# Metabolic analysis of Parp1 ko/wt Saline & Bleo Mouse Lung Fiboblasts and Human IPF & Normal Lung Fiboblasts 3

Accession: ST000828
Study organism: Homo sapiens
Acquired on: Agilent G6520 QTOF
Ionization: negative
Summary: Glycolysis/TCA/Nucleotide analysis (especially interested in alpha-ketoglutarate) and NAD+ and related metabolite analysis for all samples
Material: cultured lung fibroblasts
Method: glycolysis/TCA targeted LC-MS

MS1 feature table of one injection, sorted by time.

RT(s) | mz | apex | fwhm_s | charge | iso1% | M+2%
1838 | 174.058 | 4.9e2 | 35 | - | - | -
1839 | 1008.000 | 1.0e3 | 44 | - | - | -
1839 | 603.958 | 1.0e3 | 12 | - | - | -
1839 | 150.932 | 1.0e3 | 20 | - | - | -
1839 | 357.929 | 1.0e3 | 5 | - | - | -
1839 | 828.982 | 8.9e2 | 15 | - | - | -
1839 | 999.011 | 8.8e2 | 30 | - | - | -
1839 | 271.087 | 7.6e2 | 26 | - | - | -
1839 | 709.941 | 7.6e2 | 49 | - | - | -
1839 | 1092.143 | 6.6e2 | 5 | - | - | -
1839 | 209.933 | 6.3e2 | 27 | - | - | -
1839 | 279.232 | 6.1e2 | 12 | - | - | -
1839 | 183.006 | 6.0e2 | 23 | - | - | -
1839 | 1006.979 | 5.1e2 | 50 | - | - | -
1840 | 262.059 | 8.8e2 | 17 | - | - | -
1840 | 174.987 | 7.7e2 | 13 | - | - | -
1840 | 242.173 | 7.2e2 | 10 | - | - | -
1840 | 325.021 | 7.1e2 | 7 | - | - | -
1840 | 152.932 | 6.6e2 | 32 | - | - | -
1840 | 305.248 | 5.9e2 | 25 | - | - | -
1840 | 325.180 | 5.1e2 | 9 | - | - | -
1841 | 257.237 | 5.6e2 | 29 | - | - | -
1842 | 225.074 | 6.9e2 | 6 | - | - | -
1842 | 138.017 | 5.2e2 | 18 | - | - | -
1843 | 757.980 | 7.0e2 | 52 | - | - | -
1843 | 1046.015 | 6.9e2 | 4 | - | - | -
1844 | 130.087 | 5.9e2 | 42 | - | - | -
1844 | 192.069 | 4.8e2 | 19 | - | - | -
1845 | 211.061 | 7.3e2 | 6 | - | - | -
1845 | 437.106 | 5.5e2 | 16 | - | - | -
1847 | 608.098 | 6.8e2 | 11 | - | - | -
1847 | 725.509 | 6.6e2 | 6 | 1 | 48 | -
1847 | 187.094 | 6.4e2 | 13 | - | - | -
1848 | 272.880 | 7.5e2 | 36 | - | - | -
1848 | 250.041 | 5.8e2 | 6 | - | - | -
1849 | 176.895 | 1.0e3 | 49 | - | - | -
1849 | 325.017 | 8.2e2 | 4 | - | - | -
1849 | 272.884 | 7.6e2 | 11 | - | - | -
1849 | 279.163 | 6.0e2 | 8 | - | - | -
1849 | 303.233 | 5.5e2 | 7 | - | - | -
1849 | 723.485 | 4.9e2 | 17 | - | - | -
1850 | 994.025 | 7.1e2 | 106 | - | - | -
1850 | 197.805 | 5.0e2 | 29 | - | - | -
1851 | 271.084 | 9.7e2 | 16 | - | - | -
1851 | 185.151 | 5.3e2 | 11 | - | - | -
1851 | 286.104 | 5.1e2 | 15 | - | - | -
1852 | 608.611 | 5.6e2 | 11 | - | - | -
1853 | 262.062 | 7.7e2 | 20 | - | - | -
1853 | 276.050 | 5.9e2 | 17 | - | - | -
1853 | 712.479 | 5.2e2 | 12 | - | - | -
1854 | 1046.001 | 8.8e2 | 15 | - | - | -
1854 | 269.244 | 8.4e2 | 30 | - | - | -
1854 | 297.152 | 6.9e2 | 35 | - | - | -
1854 | 223.019 | 6.7e2 | 12 | - | - | -
1855 | 305.016 | 7.8e2 | 14 | - | - | -
1855 | 195.031 | 6.5e2 | 21 | - | - | -
1856 | 969.004 | 5.4e2 | 11 | - | - | -
1856 | 192.957 | 4.9e2 | 13 | - | - | -
1857 | 271.158 | 6.3e2 | 13 | - | - | -
1857 | 213.183 | 5.9e2 | 15 | - | - | -
1857 | 249.971 | 5.8e2 | 10 | - | - | -
1858 | 725.505 | 7.0e2 | 4 | - | - | -
1859 | 325.018 | 8.6e2 | 5 | - | - | -
1859 | 715.968 | 7.3e2 | 12 | - | - | -
1859 | 271.088 | 7.0e2 | 19 | - | - | -
1859 | 271.154 | 6.8e2 | 23 | - | - | -
1859 | 828.992 | 5.0e2 | 24 | - | - | -
1860 | 330.915 | 6.2e2 | 28 | - | - | -
1860 | 249.974 | 5.2e2 | 5 | - | - | -
1860 | 242.213 | 5.0e2 | 20 | - | - | -
1861 | 195.033 | 7.7e2 | 17 | - | - | -
1861 | 174.954 | 5.8e2 | 27 | - | - | -
1861 | 388.130 | 5.5e2 | 39 | - | - | -
1862 | 724.484 | 6.7e2 | 7 | - | - | -
1862 | 269.246 | 8.5e2 | 35 | - | - | -
1862 | 329.092 | 5.6e2 | 13 | - | - | -
1863 | 305.243 | 6.5e2 | 20 | - | - | -
1863 | 989.015 | 5.8e2 | 6 | - | - | -
1864 | 176.895 | 8.0e2 | 6 | - | - | -
1864 | 151.051 | 7.3e2 | 10 | - | - | -
1864 | 339.026 | 6.9e2 | 7 | - | - | -
1864 | 286.913 | 6.2e2 | 6 | - | - | -
1864 | 303.230 | 5.8e2 | 47 | - | - | -
1864 | 331.092 | 5.2e2 | 5 | - | - | -
1865 | 154.999 | 6.0e2 | 19 | - | - | -
1865 | 173.956 | 6.0e2 | 32 | - | - | -
1866 | 897.017 | 9.4e2 | 50 | - | - | -
1866 | 262.059 | 9.1e2 | 16 | - | - | -
1866 | 999.015 | 9.0e2 | 16 | - | - | -
1866 | 603.956 | 8.3e2 | 15 | - | - | -
1866 | 113.020 | 8.0e2 | 16 | - | - | -
1866 | 593.975 | 7.8e2 | 24 | - | - | -
1866 | 828.985 | 6.7e2 | 74 | - | - | -
1866 | 225.076 | 6.5e2 | 16 | - | - | -
1866 | 962.997 | 6.0e2 | 39 | - | - | -
1866 | 858.982 | 5.7e2 | 38 | - | - | -
1866 | 1010.028 | 5.1e2 | 10 | - | - | -
1866 | 1177.228 | 5.0e2 | 17 | - | - | -
1866 | 724.496 | 5.0e2 | 11 | - | - | -
1868 | 258.919 | 9.6e2 | 46 | - | - | -
1868 | 130.086 | 8.3e2 | 9 | - | - | -
1868 | 608.603 | 5.3e2 | 46 | - | - | -
1868 | 377.086 | 5.3e2 | 20 | - | - | -
1868 | 279.231 | 5.2e2 | 15 | - | - | -
1869 | 339.031 | 6.7e2 | 12 | - | - | -
1869 | 724.604 | 5.4e2 | 19 | - | - | -
1870 | 211.063 | 8.0e2 | 30 | - | - | -
1870 | 305.020 | 7.5e2 | 15 | - | - | -
1870 | 608.109 | 5.9e2 | 18 | - | - | -
1871 | 157.084 | 5.9e2 | 12 | - | - | -
1872 | 177.040 | 8.5e2 | 23 | - | - | -
1873 | 312.169 | 5.2e2 | 30 | - | - | -
1874 | 715.969 | 9.5e2 | 11 | - | - | -
1874 | 197.807 | 6.7e2 | 34 | - | - | -
1874 | 330.919 | 6.1e2 | 20 | - | - | -
1875 | 1062.017 | 1.0e3 | 91 | - | - | -
1875 | 325.017 | 9.2e2 | 13 | - | - | -
1875 | 417.071 | 8.9e2 | 40 | - | - | -
1875 | 982.292 | 6.4e2 | 6 | - | - | -
1875 | 187.094 | 5.8e2 | 15 | - | - | -
1875 | 192.955 | 5.8e2 | 12 | - | - | -
1875 | 152.934 | 5.4e2 | 8 | - | - | -
1875 | 312.906 | 4.9e2 | 35 | - | - | -
1876 | 316.060 | 7.6e2 | 41 | - | - | -
1876 | 286.100 | 5.7e2 | 29 | - | - | -
1877 | 286.910 | 7.5e2 | 83 | - | - | -
1877 | 469.942 | 6.7e2 | 84 | - | - | -
1877 | 185.152 | 4.9e2 | 9 | - | - | -
1878 | 176.894 | 1.1e3 | 119 | - | - | -
1879 | 423.088 | 8.6e2 | 49 | - | - | -
1879 | 265.148 | 7.3e2 | 23 | - | - | -
1879 | 276.047 | 6.1e2 | 7 | - | - | -
1881 | 725.512 | 7.5e2 | 50 | - | - | -
1881 | 329.095 | 5.7e2 | 17 | - | - | -
1882 | 272.880 | 7.1e2 | 21 | - | - | -
1882 | 152.934 | 5.2e2 | 7 | - | - | -
1882 | 723.484 | 5.0e2 | 23 | - | - | -
1883 | 978.975 | 9.3e2 | 14 | - | - | -
1883 | 994.028 | 7.2e2 | 78 | - | - | -
1883 | 858.967 | 6.7e2 | 5 | - | - | -
1883 | 316.063 | 6.5e2 | 20 | - | - | -
1883 | 481.961 | 6.2e2 | 5 | - | - | -
1883 | 882.998 | 5.5e2 | 4 | - | - | -
1883 | 117.017 | 5.5e2 | 12 | - | - | -
1884 | 725.992 | 5.1e2 | 23 | - | - | -
1886 | 225.077 | 7.0e2 | 13 | - | - | -
1887 | 271.084 | 1.0e3 | 8 | - | - | -
1887 | 281.249 | 9.3e2 | 7 | - | - | -
1888 | 305.020 | 7.6e2 | 15 | - | - | -
1888 | 1036.050 | 5.7e2 | 20 | - | - | -
1888 | 310.986 | 5.6e2 | 37 | - | - | -
1888 | 960.978 | 5.3e2 | 25 | - | - | -
1888 | 257.235 | 4.8e2 | 7 | - | - | -
1889 | 176.990 | 1.1e3 | 34 | - | - | -
1889 | 177.038 | 1.0e3 | 18 | - | - | -
1889 | 724.599 | 4.8e2 | 15 | - | - | -
1890 | 305.248 | 7.1e2 | 29 | - | - | -
1890 | 1006.974 | 6.3e2 | 22 | - | - | -
1890 | 1010.020 | 5.0e2 | 21 | - | - | -
1891 | 262.059 | 6.1e2 | 11 | - | - | -
1891 | 329.089 | 5.6e2 | 10 | - | - | -
1891 | 250.981 | 5.6e2 | 16 | - | - | -
1892 | 195.036 | 7.1e2 | 10 | - | - | -
1892 | 339.031 | 6.6e2 | 6 | - | - | -
1892 | 279.231 | 5.3e2 | 34 | - | - | -
1892 | 249.974 | 5.2e2 | 27 | - | - | -
1892 | 154.999 | 5.2e2 | 7 | - | - | -
1893 | 209.066 | 7.3e2 | 5 | - | - | -
1894 | 270.936 | 5.4e2 | 21 | - | - | -
1894 | 423.093 | 5.4e2 | 8 | - | - | -
1894 | 347.086 | 4.9e2 | 24 | - | - | -
1895 | 417.076 | 9.3e2 | 12 | - | - | -
1895 | 271.157 | 7.7e2 | 17 | - | - | -
1895 | 265.145 | 6.6e2 | 13 | - | - | -
1895 | 277.049 | 4.9e2 | 7 | - | - | -
1896 | 174.950 | 5.8e2 | 10 | - | - | -
1896 | 209.932 | 5.7e2 | 48 | - | - | -
1897 | 271.089 | 7.9e2 | 6 | - | - | -
1897 | 152.932 | 7.6e2 | 18 | - | - | -
1897 | 724.988 | 5.8e2 | 55 | - | - | -
1897 | 293.174 | 5.2e2 | 12 | - | - | -
1898 | 209.068 | 7.2e2 | 14 | - | - | -
1898 | 196.903 | 7.0e2 | 74 | - | - | -
1899 | 150.936 | 1.1e3 | 22 | - | - | -
1899 | 225.079 | 7.8e2 | 20 | - | - | -
1899 | 242.177 | 7.1e2 | 10 | - | - | -
1899 | 191.020 | 5.2e2 | 8 | - | - | -
1900 | 272.883 | 7.1e2 | 23 | - | - | -
1900 | 158.082 | 6.7e2 | 37 | - | - | -
1901 | 305.245 | 9.2e2 | 25 | - | - | -
1901 | 709.940 | 7.3e2 | 25 | - | - | -
1902 | 1009.008 | 5.4e2 | 28 | - | - | -
1903 | 116.071 | 6.4e2 | 11 | - | - | -
1904 | 92.927 | 6.3e2 | 45 | - | - | -
1905 | 417.069 | 8.1e2 | 19 | - | - | -
1905 | 293.178 | 7.9e2 | 11 | - | - | -
1905 | 339.035 | 5.9e2 | 11 | - | - | -
1907 | 195.033 | 9.4e2 | 11 | - | - | -
1907 | 999.016 | 8.4e2 | 53 | - | - | -
1907 | 211.062 | 7.7e2 | 34 | - | - | -
1907 | 174.955 | 7.2e2 | 11 | - | - | -
1907 | 316.060 | 6.3e2 | 9 | - | - | -
1907 | 305.251 | 5.9e2 | 8 | - | - | -
1908 | 177.040 | 8.9e2 | 12 | - | - | -
1908 | 265.145 | 7.8e2 | 8 | - | - | -
1908 | 1036.063 | 6.6e2 | 15 | - | - | -
1908 | 423.095 | 6.3e2 | 16 | - | - | -
1908 | 211.065 | 5.5e2 | 10 | - | - | -
1909 | 329.093 | 5.4e2 | 26 | - | - | -
1910 | 232.926 | 1.1e3 | 7 | - | - | -
1910 | 503.967 | 5.1e2 | 15 | - | - | -
1911 | 171.101 | 1.0e3 | 10 | - | - | -
1912 | 113.021 | 7.9e2 | 42 | - | - | -
1912 | 242.177 | 7.3e2 | 6 | - | - | -
1912 | 242.215 | 5.0e2 | 18 | - | - | -
1913 | 258.921 | 1.0e3 | 6 | - | - | -
1913 | 173.958 | 5.4e2 | 9 | - | - | -
1914 | 269.247 | 8.6e2 | 20 | - | - | -
1914 | 423.090 | 6.7e2 | 15 | - | - | -
1914 | 187.095 | 5.7e2 | 6 | - | - | -
1915 | 276.048 | 6.3e2 | 8 | - | - | -
1915 | 1080.008 | 5.6e2 | 38 | - | - | -
1915 | 937.967 | 5.4e2 | 9 | - | - | -
1915 | 250.981 | 5.0e2 | 17 | - | - | -
1915 | 469.945 | 4.9e2 | 12 | - | - | -
1916 | 232.923 | 9.3e2 | 13 | - | - | -
1916 | 209.066 | 7.5e2 | 7 | - | - | -
1916 | 152.929 | 6.9e2 | 14 | - | - | -
1916 | 191.016 | 6.7e2 | 8 | - | - | -
1916 | 435.087 | 6.6e2 | 10 | - | - | -
1917 | 968.992 | 7.9e2 | 19 | - | - | -
1917 | 435.079 | 7.6e2 | 12 | - | - | -
1917 | 608.102 | 6.5e2 | 34 | - | - | -
1917 | 711.477 | 5.0e2 | 32 | - | - | -
1917 | 982.312 | 4.9e2 | 7 | - | - | -
1918 | 603.959 | 1.1e3 | 27 | - | - | -
1918 | 796.017 | 8.2e2 | 49 | - | - | -
1918 | 1092.139 | 7.3e2 | 15 | - | - | -
1918 | 975.999 | 6.6e2 | 10 | - | - | -
1918 | 303.231 | 6.5e2 | 18 | - | - | -
1918 | 840.011 | 6.3e2 | 9 | - | - | -
1918 | 481.966 | 6.3e2 | 13 | - | - | -
1918 | 593.977 | 6.0e2 | 46 | - | - | -
1918 | 1010.025 | 5.9e2 | 24 | - | - | -
1918 | 388.131 | 5.8e2 | 31 | - | - | -
1918 | 242.173 | 5.8e2 | 9 | - | - | -
1918 | 387.010 | 5.3e2 | 7 | - | - | -
1919 | 330.918 | 6.9e2 | 50 | - | - | -
1919 | 271.156 | 6.4e2 | 23 | - | - | -
1920 | 345.085 | 9.4e2 | 11 | - | - | -
1920 | 181.003 | 7.4e2 | 23 | - | - | -
1920 | 197.805 | 7.1e2 | 21 | - | - | -
1920 | 173.955 | 6.0e2 | 23 | - | - | -
1920 | 701.489 | 5.2e2 | 31 | - | - | -
1921 | 271.085 | 9.0e2 | 71 | - | - | -
1921 | 176.986 | 7.9e2 | 16 | - | - | -
1921 | 249.974 | 6.4e2 | 46 | - | - | -
1921 | 858.977 | 6.3e2 | 31 | - | - | -
1921 | 293.175 | 6.2e2 | 9 | - | - | -
1921 | 962.997 | 5.6e2 | 31 | - | - | -
1921 | 840.000 | 5.0e2 | 11 | - | - | -
1921 | 707.991 | 5.0e2 | 6 | - | - | -
1923 | 339.033 | 6.6e2 | 20 | - | - | -
1923 | 209.069 | 6.5e2 | 6 | - | - | -
1923 | 272.879 | 6.3e2 | 18 | - | - | -
1925 | 177.041 | 1.0e3 | 8 | - | - | -
1926 | 347.009 | 9.5e2 | 28 | - | - | -
1926 | 286.102 | 8.2e2 | 46 | - | - | -
1926 | 223.021 | 8.1e2 | 28 | - | - | -
1926 | 269.243 | 8.0e2 | 11 | - | - | -
1926 | 969.010 | 6.4e2 | 18 | - | - | -
1926 | 469.947 | 6.2e2 | 20 | - | - | -
1928 | 130.089 | 6.6e2 | 16 | - | - | -
1928 | 608.102 | 6.2e2 | 46 | - | - | -
1928 | 138.018 | 4.9e2 | 10 | - | - | -
1929 | 265.146 | 8.0e2 | 47 | - | - | -
1929 | 305.245 | 7.7e2 | 20 | - | - | -
1929 | 113.022 | 6.4e2 | 11 | - | - | -
1929 | 293.176 | 6.1e2 | 13 | - | - | -
1929 | 425.084 | 5.1e2 | 8 | - | - | -
1929 | 1080.008 | 5.0e2 | 20 | - | - | -
1930 | 299.001 | 7.9e2 | 64 | - | - | -
1930 | 481.960 | 5.8e2 | 22 | - | - | -
1930 | 437.101 | 5.1e2 | 6 | - | - | -
1930 | 388.127 | 4.9e2 | 10 | - | - | -
1931 | 209.067 | 8.6e2 | 9 | - | - | -
1932 | 171.101 | 9.8e2 | 38 | - | - | -
1932 | 117.927 | 5.7e2 | 16 | - | - | -
1932 | 968.998 | 5.2e2 | 37 | - | - | -
1932 | 279.231 | 5.1e2 | 15 | - | - | -
1933 | 345.088 | 1.1e3 | 53 | - | - | -
1933 | 325.013 | 1.1e3 | 26 | - | - | -
1933 | 176.990 | 8.6e2 | 11 | - | - | -
1933 | 277.042 | 5.1e2 | 13 | - | - | -
1936 | 183.006 | 6.5e2 | 27 | - | - | -
1937 | 435.081 | 6.9e2 | 16 | - | - | -
1937 | 1006.975 | 5.6e2 | 33 | - | - | -
1937 | 135.031 | 4.9e2 | 15 | - | - | -
1938 | 242.175 | 8.2e2 | 18 | - | - | -
1939 | 195.031 | 8.1e2 | 10 | - | - | -
1939 | 593.973 | 6.7e2 | 30 | - | - | -
1939 | 303.234 | 6.3e2 | 11 | - | - | -
1939 | 723.480 | 5.8e2 | 7 | 2 | 70 | -
1939 | 297.152 | 5.6e2 | 16 | - | - | -
1939 | 437.106 | 4.8e2 | 10 | - | - | -
1940 | 250.040 | 9.5e2 | 40 | - | - | -
1940 | 258.917 | 9.2e2 | 14 | - | - | -
1940 | 134.999 | 4.9e2 | 42 | - | - | -
1941 | 116.071 | 5.8e2 | 42 | - | - | -
1942 | 173.957 | 6.3e2 | 28 | - | - | -
1942 | 185.149 | 4.8e2 | 27 | - | - | -
1943 | 345.010 | 5.5e2 | 18 | - | - | -
1944 | 276.050 | 7.6e2 | 31 | - | - | -
1944 | 277.046 | 6.8e2 | 10 | - | - | -
1944 | 272.883 | 6.2e2 | 17 | - | - | -
1944 | 195.811 | 5.7e2 | 22 | - | - | -
1945 | 150.935 | 8.2e2 | 14 | - | - | -
1945 | 195.032 | 6.7e2 | 10 | - | - | -
1946 | 603.958 | 8.5e2 | 84 | - | - | -
1946 | 347.008 | 6.8e2 | 22 | - | - | -
1946 | 262.059 | 6.2e2 | 18 | - | - | -
1947 | 113.020 | 4.9e2 | 7 | - | - | -
1948 | 151.052 | 9.1e2 | 20 | - | - | -
1948 | 269.247 | 8.5e2 | 30 | - | - | -
1948 | 250.040 | 7.3e2 | 12 | - | - | -
1948 | 723.493 | 4.9e2 | 27 | - | - | -
1949 | 345.085 | 9.6e2 | 10 | - | - | -
1949 | 435.085 | 7.4e2 | 7 | - | - | -
1949 | 1006.971 | 5.3e2 | 9 | - | - | -
1949 | 725.513 | 5.1e2 | 11 | 1 | 58 | -
1950 | 599.103 | 5.5e2 | 11 | - | - | -
1951 | 158.082 | 5.0e2 | 24 | - | - | -
1952 | 112.984 | 5.8e2 | 13 | - | - | -
1953 | 258.921 | 9.4e2 | 24 | - | - | -
1953 | 481.968 | 4.9e2 | 8 | - | - | -
1954 | 209.070 | 7.7e2 | 33 | - | - | -
1954 | 1080.018 | 4.9e2 | 5 | - | - | -
1955 | 339.029 | 6.5e2 | 29 | - | - | -
1955 | 724.482 | 5.1e2 | 6 | - | - | -
1956 | 999.018 | 1.0e3 | 16 | - | - | -
1956 | 994.031 | 6.4e2 | 26 | - | - | -
1956 | 858.976 | 6.3e2 | 31 | - | - | -
1957 | 250.038 | 8.0e2 | 5 | - | - | -
1957 | 330.921 | 5.5e2 | 13 | - | - | -
1957 | 187.096 | 5.2e2 | 34 | - | - | -
1957 | 984.995 | 4.8e2 | 7 | - | - | -
1960 | 960.995 | 5.4e2 | 17 | - | - | -
1961 | 935.961 | 9.4e2 | 10 | - | - | -
1961 | 183.003 | 8.6e2 | 8 | - | - | -
1961 | 262.059 | 8.6e2 | 14 | - | - | -
1961 | 868.002 | 5.7e2 | 16 | - | - | -
1961 | 840.005 | 5.6e2 | 35 | - | - | -
1961 | 293.179 | 5.3e2 | 22 | - | - | -
1961 | 1006.987 | 5.3e2 | 13 | - | - | -
1962 | 181.005 | 6.6e2 | 9 | - | - | -
1962 | 599.095 | 5.0e2 | 27 | - | - | -
1963 | 242.176 | 6.3e2 | 20 | - | - | -
1963 | 242.214 | 5.8e2 | 16 | - | - | -
1963 | 481.964 | 5.3e2 | 12 | - | - | -
1964 | 325.014 | 1.0e3 | 22 | - | - | -
1964 | 113.020 | 5.9e2 | 17 | - | - | -
1965 | 158.124 | 5.7e2 | 8 | - | - | -
1965 | 437.102 | 5.1e2 | 29 | - | - | -
1966 | 1062.014 | 1.0e3 | 24 | - | - | -
1966 | 271.153 | 7.2e2 | 5 | - | - | -
1966 | 236.179 | 5.0e2 | 6 | - | - | -
1967 | 312.911 | 5.0e2 | 30 | - | - | -
1968 | 174.990 | 1.0e3 | 18 | - | - | -
1968 | 262.062 | 8.8e2 | 19 | - | - | -
1968 | 196.904 | 7.8e2 | 13 | - | - | -
1968 | 828.986 | 7.1e2 | 26 | - | - | -
1969 | 435.082 | 1.0e3 | 55 | - | - | -
1969 | 211.064 | 7.0e2 | 69 | - | - | -
1969 | 277.050 | 6.0e2 | 5 | - | - | -
1969 | 341.006 | 5.0e2 | 8 | - | - | -
1969 | 142.021 | 4.9e2 | 8 | - | - | -
1970 | 347.087 | 6.0e2 | 10 | - | - | -
1970 | 242.214 | 5.1e2 | 10 | - | - | -
1971 | 158.083 | 5.9e2 | 34 | - | - | -
1971 | 130.090 | 5.5e2 | 11 | - | - | -
1971 | 330.917 | 5.4e2 | 19 | - | - | -
1972 | 271.158 | 5.6e2 | 8 | - | - | -
1973 | 725.518 | 6.4e2 | 8 | - | - | -
1973 | 312.906 | 6.4e2 | 27 | - | - | -
1973 | 329.091 | 6.1e2 | 10 | - | - | -
1974 | 347.007 | 9.6e2 | 15 | - | - | -
1974 | 223.020 | 9.2e2 | 13 | - | - | -
1974 | 757.981 | 8.5e2 | 32 | - | - | -
1974 | 183.005 | 8.2e2 | 12 | - | - | -
1974 | 968.994 | 8.0e2 | 4 | - | - | -
1974 | 1006.972 | 6.4e2 | 27 | - | - | -
1974 | 1177.246 | 6.2e2 | 8 | - | - | -
1974 | 481.968 | 5.3e2 | 14 | - | - | -
1975 | 339.031 | 6.7e2 | 24 | - | - | -
1977 | 299.003 | 9.1e2 | 17 | - | - | -
1978 | 712.485 | 4.9e2 | 10 | - | - | -
1979 | 293.176 | 8.3e2 | 35 | - | - | -
1979 | 279.234 | 6.9e2 | 22 | - | - | -
1979 | 329.096 | 5.0e2 | 10 | - | - | -
1980 | 858.977 | 7.0e2 | 26 | - | - | -
